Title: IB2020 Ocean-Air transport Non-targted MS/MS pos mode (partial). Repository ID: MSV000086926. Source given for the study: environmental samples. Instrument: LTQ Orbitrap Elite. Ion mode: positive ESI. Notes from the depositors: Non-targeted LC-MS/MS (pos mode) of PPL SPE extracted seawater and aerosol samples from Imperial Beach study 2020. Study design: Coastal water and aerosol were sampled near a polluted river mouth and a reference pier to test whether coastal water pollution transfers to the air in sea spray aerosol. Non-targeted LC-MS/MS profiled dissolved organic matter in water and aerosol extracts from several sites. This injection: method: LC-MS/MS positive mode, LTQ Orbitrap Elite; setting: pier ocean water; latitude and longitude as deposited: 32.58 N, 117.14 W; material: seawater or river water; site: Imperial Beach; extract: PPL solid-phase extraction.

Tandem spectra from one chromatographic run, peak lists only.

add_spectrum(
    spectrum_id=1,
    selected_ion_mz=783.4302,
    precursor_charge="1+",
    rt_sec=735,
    mz=[270.9849, 273.1790, 329.0264, 555.2186, 556.2217, 783.4260],
    RelativeIntensity=[10, 10, 5, 100, 24, 45]
)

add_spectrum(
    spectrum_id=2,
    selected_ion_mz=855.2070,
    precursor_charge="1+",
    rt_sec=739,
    mz=[62.9340, 68.9205, 92.0401, 128.9173, 142.9672, 161.9674, 170.9409, 181.9457, 236.0536, 297.1809, 307.2614, 337.3098, 338.2704, 338.3073, 355.2216, 371.2184, 523.1103, 629.4068, 650.3851, 660.3962, 733.4210, 855.2043],
    RelativeIntensity=[4, 3, 4, 4, 5, 6, 4, 5, 4, 7, 18, 21, 4, 4, 7, 12, 4, 14, 4, 5, 5, 100]
)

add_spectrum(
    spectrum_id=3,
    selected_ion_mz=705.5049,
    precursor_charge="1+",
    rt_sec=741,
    mz=[323.0857, 327.0786, 381.2965, 443.3327, 453.2173, 495.2639, 505.2868, 523.2985, 551.3241, 579.3552, 705.5001],
    RelativeIntensity=[41, 4, 3, 71, 6, 5, 3, 100, 4, 5, 69]
)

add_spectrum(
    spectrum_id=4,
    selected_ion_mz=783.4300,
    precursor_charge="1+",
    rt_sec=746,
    mz=[270.9848, 273.1786, 329.0263, 555.2181, 556.2214, 783.4253],
    RelativeIntensity=[9, 10, 5, 100, 18, 47]
)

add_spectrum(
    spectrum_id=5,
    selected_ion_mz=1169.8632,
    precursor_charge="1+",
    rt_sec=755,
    mz=[114.0134, 124.0631, 188.1363, 308.3528, 420.8399, 447.8438, 627.4364, 860.8871, 863.3589, 956.4142, 1108.1184, 1169.8560],
    RelativeIntensity=[2, 2, 3, 2, 3, 2, 3, 2, 2, 3, 3, 100]
)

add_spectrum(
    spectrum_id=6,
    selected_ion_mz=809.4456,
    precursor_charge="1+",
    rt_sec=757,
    mz=[270.9849, 273.1794, 288.9955, 299.1947, 329.0263, 555.2184, 556.2216, 561.3932, 581.2343, 582.2371, 809.4410],
    RelativeIntensity=[23, 10, 5, 15, 15, 100, 20, 7, 88, 18, 75]
)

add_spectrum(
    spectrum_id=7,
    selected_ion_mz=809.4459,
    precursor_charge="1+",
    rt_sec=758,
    mz=[270.9850, 273.1789, 288.9953, 299.1951, 329.0259, 555.2191, 556.2220, 561.3917, 581.2344, 582.2369, 809.4413],
    RelativeIntensity=[22, 10, 4, 12, 9, 100, 20, 5, 86, 20, 87]
)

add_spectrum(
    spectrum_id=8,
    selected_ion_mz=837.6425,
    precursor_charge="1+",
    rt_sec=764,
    mz=[114.8590, 184.2283, 257.0737, 323.0842, 367.1122, 379.0163, 411.1368, 429.6546, 455.1626, 487.3570, 527.6149, 531.3821, 532.3837, 575.4134, 576.4097, 583.2433, 606.0774, 612.4598, 636.2393, 652.0516, 686.5959, 756.4415, 761.7269, 767.5154, 837.6406],
    RelativeIntensity=[1, 1, 1, 1, 1, 1, 2, 1, 1, 1, 1, 2, 1, 2, 1, 1, 1, 1, 1, 1, 1, 1, 1, 1, 100]
)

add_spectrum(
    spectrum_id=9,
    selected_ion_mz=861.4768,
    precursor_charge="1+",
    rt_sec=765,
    mz=[270.9847, 288.9974, 301.2120, 309.2788, 323.1955, 329.0261, 583.2498, 584.2485, 605.2334, 606.2314, 861.4683],
    RelativeIntensity=[19, 4, 6, 3, 9, 10, 100, 5, 40, 3, 69]
)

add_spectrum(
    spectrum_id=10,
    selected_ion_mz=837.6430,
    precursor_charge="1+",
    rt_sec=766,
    mz=[323.0861, 353.2660, 375.2481, 531.3833, 532.3864, 575.4128, 576.4117, 613.4775, 637.4637, 837.6393],
    RelativeIntensity=[1, 2, 2, 1, 1, 1, 1, 5, 1, 100]
)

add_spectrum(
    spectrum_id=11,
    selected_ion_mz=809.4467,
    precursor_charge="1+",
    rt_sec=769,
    mz=[230.9930, 270.9851, 273.1795, 288.9962, 299.1946, 329.0264, 555.2187, 556.2222, 561.3918, 581.2346, 582.2368, 809.4406],
    RelativeIntensity=[3, 23, 10, 3, 11, 12, 100, 12, 5, 89, 13, 96]
)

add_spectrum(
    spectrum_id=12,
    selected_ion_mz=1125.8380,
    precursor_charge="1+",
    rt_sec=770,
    mz=[70.0906, 86.9908, 99.0316, 103.0261, 103.0719, 155.0448, 155.8427, 218.1399, 250.8936, 278.1199, 366.8095, 377.7994, 401.3622, 472.1834, 596.1636, 711.5107, 755.4650, 829.4843, 888.6407, 1125.8323],
    RelativeIntensity=[1, 1, 2, 1, 2, 2, 2, 1, 2, 2, 2, 2, 2, 2, 2, 2, 2, 2, 2, 100]
)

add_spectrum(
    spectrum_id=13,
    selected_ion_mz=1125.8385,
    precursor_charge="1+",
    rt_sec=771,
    mz=[54.9191, 74.9745, 85.9328, 132.9404, 208.0021, 222.8904, 233.8398, 300.0761, 363.3807, 449.1198, 700.2374, 840.4398, 1074.5229, 1125.8326],
    RelativeIntensity=[1, 1, 1, 1, 1, 1, 1, 1, 1, 2, 2, 1, 2, 100]
)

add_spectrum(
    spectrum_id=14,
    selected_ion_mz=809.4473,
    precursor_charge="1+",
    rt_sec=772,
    mz=[270.9849, 273.1795, 288.9959, 299.1953, 329.0266, 555.2191, 556.2189, 561.3898, 581.2349, 582.2324, 809.4413],
    RelativeIntensity=[19, 9, 3, 12, 10, 100, 6, 5, 94, 5, 93]
)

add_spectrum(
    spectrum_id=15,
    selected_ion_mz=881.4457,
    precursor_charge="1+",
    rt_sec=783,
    mz=[113.0414, 224.8768, 270.9857, 321.1791, 323.0865, 323.1941, 329.0267, 330.3095, 367.1129, 411.1381, 455.1619, 487.3529, 531.3815, 575.4075, 603.2181, 605.2353, 619.4363, 637.3647, 805.5160, 881.4482],
    RelativeIntensity=[3, 3, 23, 11, 7, 13, 16, 3, 7, 10, 9, 6, 9, 16, 100, 69, 8, 5, 4, 64]
)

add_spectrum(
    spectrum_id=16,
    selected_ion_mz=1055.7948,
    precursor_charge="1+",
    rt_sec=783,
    mz=[82.0521, 92.9365, 148.9283, 152.8489, 159.9496, 238.2554, 244.9185, 265.7669, 283.2289, 441.1444, 566.5343, 625.7759, 663.8987, 692.8445, 712.3491, 807.7332, 1003.2140, 1055.7897],
    RelativeIntensity=[2, 3, 2, 2, 2, 2, 2, 2, 2, 2, 2, 2, 2, 2, 2, 2, 4, 100]
)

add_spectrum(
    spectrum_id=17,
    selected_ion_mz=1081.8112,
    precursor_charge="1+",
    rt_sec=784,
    mz=[101.9527, 149.9845, 191.2441, 252.2671, 452.7876, 667.1587, 726.2242, 912.9018, 1081.8080],
    RelativeIntensity=[2, 2, 2, 2, 2, 2, 2, 2, 100]
)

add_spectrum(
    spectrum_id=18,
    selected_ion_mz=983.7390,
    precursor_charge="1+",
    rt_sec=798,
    mz=[72.8852, 106.8479, 109.8993, 147.9018, 228.1839, 245.8249, 257.8440, 283.2602, 284.2643, 311.2924, 312.2969, 354.0111, 359.3087, 412.7228, 441.0431, 551.2436, 728.5760, 791.3741, 820.4848, 887.0015, 912.6002, 913.4888, 983.7336],
    RelativeIntensity=[2, 2, 2, 2, 3, 2, 2, 3, 3, 4, 5, 2, 2, 2, 2, 2, 2, 2, 2, 2, 2, 2, 100]
)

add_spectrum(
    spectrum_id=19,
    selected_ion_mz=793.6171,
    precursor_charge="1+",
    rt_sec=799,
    mz=[323.0849, 367.1124, 411.1352, 487.3600, 531.3820, 532.3826, 593.4293, 611.3384, 793.6144],
    RelativeIntensity=[1, 2, 1, 1, 3, 1, 1, 1, 100]
)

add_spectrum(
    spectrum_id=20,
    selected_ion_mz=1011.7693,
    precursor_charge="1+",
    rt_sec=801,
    mz=[52.0222, 63.9245, 69.9062, 112.9475, 170.9505, 172.8530, 239.1927, 259.9566, 331.1783, 405.8253, 447.3235, 455.1701, 458.6547, 484.8507, 520.3559, 563.6530, 612.3578, 626.6467, 731.0855, 912.0087, 949.2910, 978.3906, 1011.7631],
    RelativeIntensity=[1, 1, 1, 1, 2, 1, 2, 1, 1, 2, 2, 1, 1, 1, 2, 1, 2, 1, 1, 2, 2, 2, 100]
)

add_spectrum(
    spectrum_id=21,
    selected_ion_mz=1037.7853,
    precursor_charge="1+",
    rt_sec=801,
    mz=[60.9880, 72.0936, 76.0692, 79.0048, 79.0991, 97.8920, 148.0057, 152.0187, 186.9590, 218.1888, 246.9308, 270.9614, 331.8657, 449.6889, 634.1313, 685.6559, 757.5962, 877.4617, 932.6335, 1037.7812],
    RelativeIntensity=[1, 2, 1, 2, 1, 1, 2, 2, 1, 1, 1, 2, 2, 2, 2, 2, 2, 2, 2, 100]
)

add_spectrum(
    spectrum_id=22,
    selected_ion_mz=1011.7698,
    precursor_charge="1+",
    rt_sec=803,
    mz=[55.0271, 67.9198, 78.9542, 106.8476, 108.9373, 116.8791, 120.9238, 124.0333, 126.9901, 202.9709, 205.0898, 262.8924, 267.2662, 273.9367, 355.8248, 414.1519, 427.7730, 433.5195, 440.7175, 564.0207, 810.9394, 870.4093, 901.3328, 1011.7653],
    RelativeIntensity=[2, 2, 2, 2, 2, 2, 2, 2, 2, 2, 2, 2, 2, 2, 2, 2, 2, 2, 2, 2, 3, 2, 2, 100]
)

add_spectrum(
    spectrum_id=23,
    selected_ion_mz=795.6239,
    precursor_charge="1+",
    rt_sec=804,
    mz=[77.9594, 125.9807, 180.0162, 197.1705, 281.7206, 342.1891, 342.6581, 415.0390, 417.3967, 418.8011, 462.9996, 519.9258, 661.8759, 672.8233, 713.3273, 720.2201, 783.1058, 795.6224],
    RelativeIntensity=[1, 1, 2, 1, 1, 1, 1, 1, 1, 1, 1, 1, 1, 1, 1, 1, 1, 100]
)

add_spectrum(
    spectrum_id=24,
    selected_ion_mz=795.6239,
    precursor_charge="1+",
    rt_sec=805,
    mz=[125.0922, 142.0847, 169.9608, 183.9278, 251.2142, 301.0623, 327.3015, 368.1170, 411.8073, 490.8964, 508.1706, 669.8032, 670.6646, 713.5003, 730.4719, 795.6223],
    RelativeIntensity=[1, 1, 1, 1, 1, 1, 1, 1, 1, 1, 1, 1, 1, 1, 1, 100]
)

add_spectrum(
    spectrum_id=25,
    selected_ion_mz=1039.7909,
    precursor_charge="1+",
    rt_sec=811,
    mz=[69.9250, 157.1143, 171.8026, 212.1436, 262.8808, 283.7897, 285.7529, 378.2764, 410.8588, 534.0359, 598.1572, 646.6604, 1035.5817, 1039.7855],
    RelativeIntensity=[3, 2, 2, 2, 2, 2, 2, 2, 2, 2, 2, 3, 2, 100]
)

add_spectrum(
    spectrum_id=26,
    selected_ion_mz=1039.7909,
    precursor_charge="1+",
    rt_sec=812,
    mz=[55.0128, 75.8743, 82.1119, 85.9151, 87.8715, 157.1565, 262.8286, 367.1838, 380.0722, 473.9371, 487.3461, 649.2556, 792.7745, 806.6381, 820.3835, 863.5776, 900.0421, 916.4071, 1039.7861],
    RelativeIntensity=[2, 2, 2, 2, 2, 2, 2, 2, 2, 2, 2, 2, 4, 2, 2, 2, 2, 2, 100]
)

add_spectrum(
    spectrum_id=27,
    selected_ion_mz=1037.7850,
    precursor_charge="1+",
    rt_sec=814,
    mz=[51.0389, 59.0187, 61.0692, 64.9159, 73.1007, 75.9688, 124.1669, 137.9105, 153.0094, 165.8390, 174.0983, 269.9801, 277.9603, 296.8773, 331.7067, 351.8630, 370.9807, 384.0640, 392.2991, 399.3490, 407.4144, 432.8638, 495.0790, 501.3206, 635.4045, 691.7460, 767.8182, 850.4223, 943.4621, 1037.7809],
    RelativeIntensity=[1, 1, 1, 1, 1, 1, 1, 1, 1, 1, 1, 1, 1, 1, 1, 1, 1, 1, 1, 1, 1, 1, 1, 1, 1, 1, 1, 1, 1, 100]
)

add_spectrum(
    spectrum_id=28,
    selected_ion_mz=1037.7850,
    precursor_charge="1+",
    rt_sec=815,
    mz=[88.8898, 165.0594, 166.8263, 182.9194, 316.0695, 316.1013, 338.1102, 385.4025, 500.4529, 567.2415, 791.6058, 901.7552, 982.0659, 1037.7819],
    RelativeIntensity=[1, 1, 2, 1, 1, 1, 1, 1, 1, 1, 1, 1, 1, 100]
)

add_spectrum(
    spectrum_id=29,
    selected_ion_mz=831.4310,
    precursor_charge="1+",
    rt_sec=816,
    mz=[270.9853, 273.1793, 288.9945, 321.1794, 329.0266, 555.2192, 556.2219, 603.2188, 604.2216, 831.4250],
    RelativeIntensity=[21, 9, 4, 13, 13, 100, 20, 67, 14, 71]
)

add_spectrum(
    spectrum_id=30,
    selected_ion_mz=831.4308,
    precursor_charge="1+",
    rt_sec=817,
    mz=[167.0553, 239.0937, 270.9852, 273.1797, 288.9961, 299.0607, 321.1790, 329.0264, 355.0690, 359.0264, 555.2189, 556.2219, 603.2187, 604.2212, 831.4250],
    RelativeIntensity=[6, 11, 22, 10, 4, 12, 12, 10, 14, 7, 100, 22, 63, 20, 71]
)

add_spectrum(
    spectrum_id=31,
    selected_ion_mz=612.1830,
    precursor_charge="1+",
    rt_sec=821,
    mz=[91.0568, 114.0728, 149.0444, 167.0548, 168.0550, 169.0511, 221.0833, 239.0942, 240.0947, 241.0913, 268.9773, 270.9736, 285.0084, 286.0092, 286.9859, 287.0103, 287.9867, 288.9860, 299.0604, 300.0614, 301.0585, 303.0191, 304.0191, 305.0184, 344.9741, 346.9730, 355.0685, 356.0693, 357.0667, 373.0782, 374.0810, 375.0771, 417.0341, 418.9920, 419.9935, 420.9923],
    RelativeIntensity=[42, 12, 10, 32, 5, 6, 9, 59, 19, 30, 9, 6, 21, 10, 4, 14, 4, 7, 41, 19, 33, 14, 6, 11, 5, 8, 66, 40, 100, 13, 8, 23, 10, 7, 5, 21]
)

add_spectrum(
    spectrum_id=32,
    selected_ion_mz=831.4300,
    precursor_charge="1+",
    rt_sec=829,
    mz=[270.9845, 273.1781, 285.2402, 321.1784, 329.0242, 489.1100, 555.2183, 603.2181, 831.4226],
    RelativeIntensity=[19, 10, 5, 11, 9, 3, 100, 67, 91]
)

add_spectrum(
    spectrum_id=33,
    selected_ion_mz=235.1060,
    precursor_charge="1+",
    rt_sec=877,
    mz=[111.0531, 147.0806, 147.1158, 151.0385, 151.0754, 161.0592, 161.0958, 161.1322, 175.0755, 175.1116, 175.1480, 179.1061, 189.0910, 189.1269, 193.0862, 193.1225, 203.0701, 207.0539, 207.1009, 211.9272, 217.0842, 217.1213, 217.1583, 235.1060],
    RelativeIntensity=[18, 2, 2, 52, 3, 2, 3, 2, 5, 6, 2, 4, 4, 4, 2, 2, 3, 2, 3, 2, 4, 7, 3, 100]
)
